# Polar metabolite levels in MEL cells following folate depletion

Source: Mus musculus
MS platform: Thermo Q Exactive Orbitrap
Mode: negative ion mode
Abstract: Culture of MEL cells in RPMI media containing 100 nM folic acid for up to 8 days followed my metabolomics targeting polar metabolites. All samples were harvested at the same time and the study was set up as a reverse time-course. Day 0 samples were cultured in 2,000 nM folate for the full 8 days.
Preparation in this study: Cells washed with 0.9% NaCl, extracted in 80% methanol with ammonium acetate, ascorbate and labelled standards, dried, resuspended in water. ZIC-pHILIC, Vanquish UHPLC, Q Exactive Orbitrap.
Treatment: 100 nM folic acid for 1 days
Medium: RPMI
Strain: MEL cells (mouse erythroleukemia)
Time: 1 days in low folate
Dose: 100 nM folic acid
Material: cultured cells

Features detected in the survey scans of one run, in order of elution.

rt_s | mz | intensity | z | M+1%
285 | 135.971 | 4.9e5 | - | -
285 | 157.052 | 4.6e5 | - | -
285 | 136.052 | 4.5e5 | - | -
285 | 159.068 | 4.5e5 | - | -
285 | 175.063 | 4.1e5 | - | -
285 | 131.036 | 4.0e5 | - | -
285 | 134.036 | 3.7e5 | - | -
285 | 120.057 | 3.3e5 | - | -
285 | 162.068 | 3.2e5 | - | -
285 | 177.079 | 3.0e5 | - | -
285 | 122.036 | 2.9e5 | - | -
285 | 198.079 | 2.9e5 | - | -
285 | 150.068 | 2.8e5 | - | -
285 | 186.079 | 2.8e5 | - | -
285 | 194.940 | 2.5e5 | - | -
285 | 216.089 | 2.3e5 | - | -
285 | 147.067 | 2.3e5 | - | -
285 | 173.083 | 2.3e5 | - | -
285 | 187.063 | 2.1e5 | - | -
285 | 201.078 | 1.8e5 | - | -
285 | 124.052 | 1.8e5 | - | -
285 | 243.013 | 1.7e5 | - | -
285 | 123.057 | 1.7e5 | - | -
285 | 161.046 | 1.7e5 | - | -
285 | 146.073 | 1.6e5 | - | -
285 | 134.073 | 1.4e5 | - | -
285 | 174.955 | 1.4e5 | - | -
285 | 182.992 | 1.3e5 | - | -
285 | 125.036 | 1.2e5 | - | -
285 | 105.046 | 1.2e5 | - | -
285 | 173.047 | 1.2e5 | - | -
285 | 83.025 | 1.2e5 | - | -
285 | 91.030 | 1.1e5 | - | -
285 | 113.036 | 1.1e5 | - | -
285 | 152.981 | 1.0e5 | - | -
285 | 97.041 | 8.9e4 | - | -
285 | 110.036 | 8.8e4 | - | -
285 | 244.085 | 8.6e4 | - | -
285 | 92.026 | 8.3e4 | - | -
285 | 281.100 | 8.3e4 | - | -
285 | 151.052 | 8.0e4 | - | -
285 | 127.052 | 7.8e4 | - | -
285 | 139.052 | 7.5e4 | - | -
285 | 81.046 | 7.5e4 | - | -
285 | 215.094 | 7.1e4 | - | -
285 | 180.077 | 6.7e4 | - | -
285 | 141.067 | 6.1e4 | - | -
285 | 186.041 | 5.7e4 | - | -
285 | 199.062 | 5.5e4 | - | -
285 | 226.109 | 5.0e4 | - | -
285 | 82.030 | 4.8e4 | - | -
285 | 316.951 | 4.5e4 | - | -
285 | 178.994 | 4.5e4 | - | -
285 | 197.083 | 4.3e4 | - | -
285 | 178.073 | 4.3e4 | - | -
285 | 168.067 | 4.3e4 | - | -
285 | 309.024 | 4.0e4 | - | -
285 | 112.052 | 3.8e4 | - | -
286 | 99.009 | 5.6e5 | - | -
286 | 71.014 | 5.0e5 | - | -
286 | 344.148 | 1.0e5 | - | -
286 | 213.125 | 5.2e4 | - | -
286 | 288.045 | 4.0e4 | - | -
286 | 201.114 | 4.0e4 | - | -
286 | 144.112 | 2.8e4 | - | -
286 | 370.957 | 2.6e4 | - | -
286 | 255.124 | 2.5e4 | - | -
288 | 269.140 | 3.6e4 | - | -
288 | 279.125 | 3.2e4 | - | -
289 | 176.029 | 4.3e4 | - | -
289 | 173.119 | 3.8e4 | - | -
289 | 225.150 | 2.9e4 | - | -
291 | 174.091 | 7.1e4 | - | -
291 | 174.106 | 7.0e4 | - | -
291 | 154.960 | 4.0e4 | - | -
291 | 167.108 | 3.4e4 | - | -
291 | 116.940 | 3.4e4 | - | -
291 | 339.328 | 3.1e4 | - | -
291 | 129.039 | 2.8e4 | - | -
292 | 94.984 | 9.8e4 | - | -
292 | 214.092 | 7.5e4 | - | -
292 | 245.078 | 4.1e4 | - | -
292 | 204.065 | 4.0e4 | - | -
292 | 113.061 | 3.1e4 | - | -
292 | 193.087 | 2.7e4 | - | -
294 | 156.076 | 1.6e5 | - | -
294 | 147.046 | 1.2e5 | - | -
294 | 192.043 | 6.2e4 | - | -
294 | 176.104 | 4.8e4 | - | -
294 | 348.117 | 4.0e4 | - | -
294 | 187.134 | 3.4e4 | - | -
294 | 323.151 | 3.3e4 | - | -
294 | 259.077 | 2.9e4 | - | -
294 | 277.019 | 2.8e4 | - | -
295 | 144.976 | 3.6e5 | - | -
295 | 190.073 | 1.5e5 | - | -
295 | 125.900 | 8.1e4 | - | -
295 | 152.535 | 3.6e4 | - | -
295 | 213.114 | 3.4e4 | - | -
295 | 159.103 | 3.1e4 | - | -
295 | 234.151 | 3.0e4 | - | -
295 | 848.606 | 2.8e4 | - | -
295 | 258.082 | 2.5e4 | - | -
297 | 219.015 | 7.1e4 | - | -
297 | 288.121 | 5.3e4 | - | -
297 | 78.967 | 3.9e4 | - | -
297 | 241.145 | 3.8e4 | - | -
297 | 151.040 | 3.0e4 | - | -
297 | 182.965 | 2.6e4 | - | -
298 | 190.019 | 7.8e4 | - | -
298 | 307.156 | 4.4e4 | - | -
298 | 207.140 | 4.0e4 | - | -
298 | 174.023 | 2.6e4 | - | -
298 | 166.015 | 2.6e4 | - | -
299 | 167.070 | 4.5e4 | - | -
299 | 102.020 | 3.1e4 | - | -
299 | 95.986 | 2.7e4 | - | -
301 | 220.179 | 3.3e4 | - | -
301 | 268.237 | 3.3e4 | - | -
301 | 267.145 | 2.9e4 | - | -
301 | 273.093 | 2.8e4 | - | -
301 | 109.942 | 2.6e4 | - | -
302 | 252.111 | 6.3e4 | - | -
302 | 269.140 | 3.5e4 | - | -
302 | 226.109 | 2.9e4 | - | -
302 | 170.102 | 2.8e4 | - | -
302 | 113.061 | 2.8e4 | - | -
302 | 804.582 | 2.5e4 | - | -
304 | 150.068 | 4.2e4 | - | -
304 | 268.106 | 3.1e4 | - | -
304 | 172.099 | 2.6e4 | - | -
305 | 181.051 | 3.3e5 | - | -
305 | 134.865 | 3.6e4 | - | -
305 | 94.985 | 3.4e4 | - | -
305 | 145.087 | 2.6e4 | - | -
307 | 194.941 | 2.9e5 | - | -
307 | 173.958 | 2.4e5 | - | -
307 | 148.008 | 1.4e5 | - | -
307 | 170.997 | 8.8e4 | - | -
307 | 135.067 | 6.4e4 | - | -
307 | 129.014 | 6.0e4 | - | -
307 | 250.146 | 3.8e4 | - | -
307 | 129.031 | 3.5e4 | - | -
307 | 215.093 | 3.4e4 | - | -
307 | 139.052 | 2.9e4 | - | -
307 | 255.125 | 2.6e4 | - | -
308 | 168.051 | 7.3e4 | - | -
308 | 822.583 | 3.1e4 | - | -
308 | 99.045 | 3.0e4 | - | -
310 | 373.973 | 3.8e4 | - | -
311 | 96.978 | 4.4e5 | - | -
311 | 174.013 | 2.7e4 | - | -
313 | 101.061 | 2.0e5 | - | -
313 | 198.150 | 2.6e4 | - | -
314 | 129.023 | 1.0e5 | - | -
314 | 112.041 | 6.6e4 | - | -
314 | 86.025 | 4.2e4 | - | -
314 | 316.027 | 4.1e4 | - | -
314 | 156.953 | 3.2e4 | - | -
314 | 303.201 | 3.2e4 | - | -
314 | 251.130 | 2.9e4 | - | -
314 | 212.835 | 2.7e4 | - | -
315 | 370.870 | 5.0e5 | - | -
315 | 194.940 | 4.3e5 | - | -
315 | 226.084 | 3.9e5 | 1 | 15
315 | 154.948 | 3.4e5 | - | -
315 | 173.958 | 2.9e5 | - | -
315 | 233.925 | 2.5e5 | - | -
315 | 210.983 | 2.5e5 | - | -
315 | 132.057 | 1.9e5 | - | -
315 | 174.955 | 1.8e5 | - | -
315 | 254.907 | 1.7e5 | - | -
315 | 145.052 | 1.3e5 | - | -
315 | 140.048 | 1.1e5 | - | -
315 | 228.932 | 9.2e4 | - | -
315 | 550.771 | 9.1e4 | - | -
315 | 121.052 | 9.0e4 | - | -
315 | 256.971 | 8.9e4 | - | -
315 | 313.005 | 8.8e4 | - | -
315 | 328.046 | 8.1e4 | - | -
315 | 129.025 | 7.4e4 | - | -
315 | 196.011 | 5.2e4 | - | -
315 | 182.054 | 4.6e4 | - | -
315 | 191.010 | 4.2e4 | - | -
315 | 238.010 | 3.6e4 | - | -
315 | 195.906 | 3.5e4 | - | -
315 | 164.036 | 3.3e4 | - | -
315 | 248.066 | 3.2e4 | - | -
315 | 210.114 | 3.1e4 | - | -
315 | 242.104 | 2.8e4 | - | -
315 | 127.040 | 2.6e4 | - | -
315 | 239.093 | 2.6e4 | - | -
317 | 91.040 | 1.4e5 | - | -
317 | 156.944 | 1.2e5 | - | -
317 | 125.901 | 1.0e5 | - | -
317 | 188.021 | 7.3e4 | - | -
317 | 84.951 | 4.3e4 | - | -
318 | 311.151 | 2.9e4 | - | -
320 | 110.036 | 5.1e4 | - | -
320 | 311.297 | 4.6e4 | - | -
320 | 241.145 | 3.5e4 | - | -
321 | 94.984 | 8.8e4 | - | -
321 | 250.948 | 5.9e4 | - | -
321 | 397.228 | 4.4e4 | - | -
321 | 116.940 | 3.7e4 | - | -
321 | 214.833 | 3.5e4 | - | -
321 | 140.072 | 3.5e4 | - | -
321 | 192.104 | 3.3e4 | - | -
321 | 160.970 | 2.9e4 | - | -
321 | 94.986 | 2.5e4 | - | -
323 | 130.051 | 3.8e5 | - | -
323 | 82.954 | 1.3e5 | - | -
323 | 206.047 | 8.6e4 | - | -
323 | 187.073 | 5.8e4 | - | -
323 | 201.114 | 4.4e4 | - | -
323 | 167.108 | 4.0e4 | - | -
324 | 125.900 | 7.9e4 | - | -
324 | 327.191 | 3.5e4 | - | -
324 | 485.187 | 3.0e4 | - | -
324 | 145.984 | 2.9e4 | - | -
324 | 166.015 | 2.8e4 | - | -
326 | 127.004 | 3.9e4 | - | -
326 | 128.980 | 2.5e4 | - | -
327 | 80.012 | 7.2e4 | - | -
327 | 178.018 | 4.1e4 | - | -
327 | 173.119 | 4.1e4 | - | -
327 | 139.109 | 3.1e4 | - | -
328 | 107.037 | 1.9e5 | - | -
328 | 146.046 | 1.2e5 | - | -
328 | 103.040 | 9.1e4 | - | -
328 | 130.038 | 8.1e4 | - | -
328 | 130.080 | 7.2e4 | - | -
328 | 130.127 | 6.8e4 | - | -
328 | 306.078 | 6.3e4 | - | -
328 | 152.036 | 5.7e4 | - | -
328 | 77.970 | 5.6e4 | - | -
328 | 297.048 | 4.3e4 | - | -
328 | 228.010 | 4.1e4 | - | -
328 | 225.150 | 2.9e4 | - | -
330 | 114.020 | 2.8e5 | - | -
330 | 130.082 | 2.2e5 | - | -
330 | 245.048 | 1.5e5 | - | -
330 | 94.978 | 9.9e4 | - | -
330 | 281.152 | 6.4e4 | - | -
330 | 371.976 | 6.1e4 | - | -
330 | 86.033 | 4.4e4 | - | -
330 | 251.016 | 4.0e4 | - | -
330 | 227.130 | 3.4e4 | - | -
331 | 136.102 | 3.6e5 | - | -
331 | 114.937 | 2.3e5 | - | -
331 | 116.036 | 1.4e5 | - | -
331 | 158.083 | 1.1e5 | - | -
331 | 242.008 | 4.9e4 | - | -
331 | 251.004 | 4.9e4 | - | -
331 | 129.039 | 3.7e4 | - | -
333 | 89.022 | 5.4e5 | - | -
333 | 269.027 | 9.4e4 | - | -
333 | 136.108 | 8.2e4 | - | -
333 | 112.004 | 7.1e4 | - | -
333 | 304.105 | 6.3e4 | - | -
333 | 166.051 | 4.7e4 | - | -
333 | 155.108 | 3.9e4 | - | -
333 | 94.950 | 2.8e4 | - | -
334 | 293.998 | 2.1e5 | - | -
334 | 347.044 | 7.7e4 | - | -
334 | 314.031 | 7.5e4 | - | -
334 | 142.999 | 7.1e4 | - | -
334 | 143.035 | 4.2e4 | - | -
334 | 281.176 | 4.1e4 | - | -
336 | 130.093 | 2.1e5 | - | -
336 | 89.002 | 2.0e5 | - | -
336 | 130.092 | 1.6e5 | - | -
336 | 130.095 | 9.0e4 | - | -
336 | 89.015 | 7.9e4 | - | -
336 | 130.138 | 6.8e4 | - | -
336 | 130.048 | 6.7e4 | - | -
336 | 121.041 | 5.7e4 | - | -
336 | 330.132 | 5.1e4 | - | -
336 | 257.240 | 5.1e4 | - | -
336 | 187.062 | 4.8e4 | - | -
336 | 208.078 | 4.6e4 | - | -
336 | 151.002 | 4.5e4 | - | -
336 | 219.078 | 4.0e4 | - | -
336 | 164.036 | 3.6e4 | - | -
336 | 199.062 | 3.5e4 | - | -
337 | 155.023 | 6.5e4 | - | -
337 | 173.027 | 6.3e4 | - | -
337 | 97.041 | 4.2e4 | - | -
339 | 193.072 | 2.7e5 | - | -
339 | 94.993 | 1.1e5 | - | -
339 | 264.045 | 7.2e4 | - | -
339 | 132.094 | 6.2e4 | - | -
339 | 113.000 | 5.7e4 | - | -
339 | 82.030 | 5.2e4 | - | -
339 | 127.040 | 4.6e4 | - | -
339 | 189.078 | 4.3e4 | - | -
339 | 467.195 | 3.7e4 | - | -
340 | 372.972 | 1.9e5 | - | -
340 | 138.111 | 6.0e4 | - | -
340 | 215.013 | 5.7e4 | - | -
341 | 122.968 | 5.1e5 | - | -
341 | 257.090 | 2.8e5 | - | -
341 | 139.976 | 5.7e4 | - | -
341 | 186.042 | 5.0e4 | - | -
341 | 144.067 | 4.8e4 | - | -
343 | 261.007 | 8.0e4 | - | -
344 | 221.013 | 5.5e5 | - | -
344 | 214.084 | 3.0e5 | - | -
344 | 129.023 | 1.4e5 | - | -
344 | 250.040 | 9.0e4 | - | -
344 | 289.046 | 4.3e4 | - | -
344 | 398.059 | 4.0e4 | - | -
344 | 91.745 | 3.7e4 | - | -
346 | 142.999 | 1.2e5 | - | -
347 | 191.108 | 5.5e4 | - | -
347 | 83.025 | 4.2e4 | - | -
347 | 269.140 | 3.7e4 | - | -
349 | 125.900 | 9.9e4 | - | -
349 | 292.193 | 3.2e4 | - | -
350 | 164.978 | 4.7e4 | - | -
351 | 140.036 | 3.5e4 | - | -
354 | 89.037 | 5.6e4 | - | -
354 | 150.018 | 5.2e4 | - | -
354 | 137.004 | 4.8e4 | - | -
356 | 125.047 | 4.2e5 | - | -
356 | 110.036 | 6.8e4 | - | -
356 | 220.179 | 5.3e4 | - | -
356 | 209.990 | 4.8e4 | - | -
356 | 145.051 | 3.3e4 | - | -
357 | 89.052 | 2.4e5 | - | -
357 | 89.017 | 8.4e4 | - | -
357 | 334.079 | 7.7e4 | - | -
357 | 89.036 | 5.2e4 | - | -
357 | 321.212 | 3.4e4 | - | -
357 | 120.057 | 3.3e4 | - | -
359 | 142.999 | 5.6e5 | - | -
359 | 217.036 | 1.7e5 | - | -
359 | 352.090 | 1.3e5 | - | -
359 | 142.015 | 8.9e4 | - | -
359 | 274.021 | 7.3e4 | - | -
359 | 125.036 | 6.7e4 | - | -
359 | 99.020 | 4.9e4 | - | -
360 | 115.021 | 3.5e5 | - | -
360 | 90.031 | 6.7e4 | - | -
360 | 89.031 | 5.7e4 | - | -
360 | 135.046 | 5.6e4 | - | -
361 | 233.079 | 6.0e4 | - | -
361 | 136.992 | 4.7e4 | - | -
363 | 267.074 | 1.3e5 | - | -
363 | 131.085 | 1.2e5 | - | -
363 | 143.047 | 5.5e4 | - | -
364 | 133.032 | 1.1e5 | - | -
364 | 130.137 | 6.4e4 | - | -
364 | 212.836 | 5.4e4 | - | -
364 | 234.984 | 4.4e4 | - | -
366 | 228.010 | 7.4e4 | - | -
366 | 155.023 | 5.7e4 | - | -
366 | 156.006 | 5.2e4 | - | -
366 | 192.002 | 3.6e4 | - | -
367 | 135.030 | 4.9e5 | - | -
369 | 88.997 | 2.2e5 | - | -
369 | 129.014 | 1.1e5 | - | -
369 | 392.049 | 1.0e5 | - | -
369 | 127.898 | 7.8e4 | - | -
369 | 159.030 | 7.0e4 | - | -
370 | 189.047 | 4.0e5 | - | -
370 | 256.992 | 1.5e5 | - | -
370 | 89.034 | 1.1e5 | - | -
370 | 166.997 | 1.0e5 | - | -
370 | 161.065 | 9.0e4 | - | -
370 | 173.958 | 7.9e4 | - | -
370 | 186.974 | 6.2e4 | - | -
370 | 485.205 | 5.6e4 | - | -
370 | 154.948 | 5.5e4 | - | -
370 | 113.996 | 4.8e4 | - | -
370 | 86.025 | 4.4e4 | - | -
370 | 198.022 | 3.8e4 | - | -
370 | 168.051 | 3.3e4 | - | -
371 | 114.025 | 1.3e5 | - | -
371 | 121.032 | 6.2e4 | - | -
371 | 156.999 | 5.8e4 | - | -
371 | 123.057 | 4.6e4 | - | -
373 | 89.003 | 1.5e5 | - | -
373 | 232.047 | 1.4e5 | - | -
373 | 124.041 | 5.8e4 | - | -
373 | 113.013 | 5.8e4 | - | -
373 | 173.026 | 5.7e4 | - | -
374 | 114.936 | 1.8e5 | - | -
374 | 129.025 | 1.7e5 | - | -
374 | 89.048 | 1.6e5 | - | -
374 | 151.002 | 1.1e5 | - | -
374 | 251.042 | 9.2e4 | - | -
374 | 258.080 | 6.8e4 | - | -
374 | 396.350 | 6.2e4 | - | -
374 | 128.971 | 5.7e4 | - | -
374 | 89.006 | 5.3e4 | - | -
374 | 136.992 | 5.0e4 | - | -
374 | 114.981 | 4.9e4 | - | -
376 | 89.002 | 1.9e5 | - | -
376 | 379.017 | 1.2e5 | - | -
